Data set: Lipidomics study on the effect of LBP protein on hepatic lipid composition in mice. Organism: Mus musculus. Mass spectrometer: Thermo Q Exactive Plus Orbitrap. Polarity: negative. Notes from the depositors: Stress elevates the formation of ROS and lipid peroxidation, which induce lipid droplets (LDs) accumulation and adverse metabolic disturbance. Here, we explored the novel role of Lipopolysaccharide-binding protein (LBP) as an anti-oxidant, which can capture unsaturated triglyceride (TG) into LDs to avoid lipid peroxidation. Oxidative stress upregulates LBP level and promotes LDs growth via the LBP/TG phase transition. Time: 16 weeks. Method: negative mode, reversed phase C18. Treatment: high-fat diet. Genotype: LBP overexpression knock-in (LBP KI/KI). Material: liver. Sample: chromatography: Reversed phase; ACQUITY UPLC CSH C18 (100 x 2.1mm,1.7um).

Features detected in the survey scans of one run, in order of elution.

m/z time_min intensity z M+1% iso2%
932.861 17.25 6.5e5 1 62 21
276.797 17.39 2.8e6 - - -
211.881 17.39 9.6e5 - - -
444.640 17.57 3.1e6 - - -
446.637 17.57 1.7e6 1 15 66
352.705 17.57 1.1e6 - - -
354.702 17.57 9.8e5 1 8 54
262.878 17.57 6.7e5 - - -
262.767 17.57 3.6e5 - - -
260.770 17.57 3.1e5 - - -
375.711 17.57 3.0e5 - - -
380.711 18.32 1.8e6 - - -
219.843 18.41 2.9e5 - - -
252.776 18.45 2.9e5 - - -
494.103 18.70 6.5e5 - - -
249.976 19.07 1.5e6 - - -
380.711 19.18 2.2e6 - - -
471.615 19.18 1.0e6 - - -
379.680 19.18 8.9e5 - - -
248.971 19.18 8.4e5 - - -
492.106 19.18 6.7e5 - - -
563.550 19.18 6.4e5 - - -
381.677 19.18 5.6e5 - - -
287.745 19.18 5.2e5 - - -
289.742 19.18 4.5e5 - - -
505.329 19.18 2.8e5 1 38 -
473.612 19.18 2.8e5 - - -
265.146 19.20 2.5e6 1 13 -
502.135 19.54 3.2e5 - - -
239.948 19.59 4.2e5 - - -
235.924 19.63 9.1e5 - - -
444.640 20.07 2.0e6 - - -
446.637 20.07 1.1e6 1 15 64
333.133 20.11 3.2e5 - - -
231.930 20.27 1.0e6 - - -
299.917 20.34 4.6e5 1 13 -
586.686 20.38 3.0e5 - - -
367.904 20.41 8.7e5 1 17 -
588.688 20.41 6.6e5 - - -
587.687 20.41 3.2e5 - - -
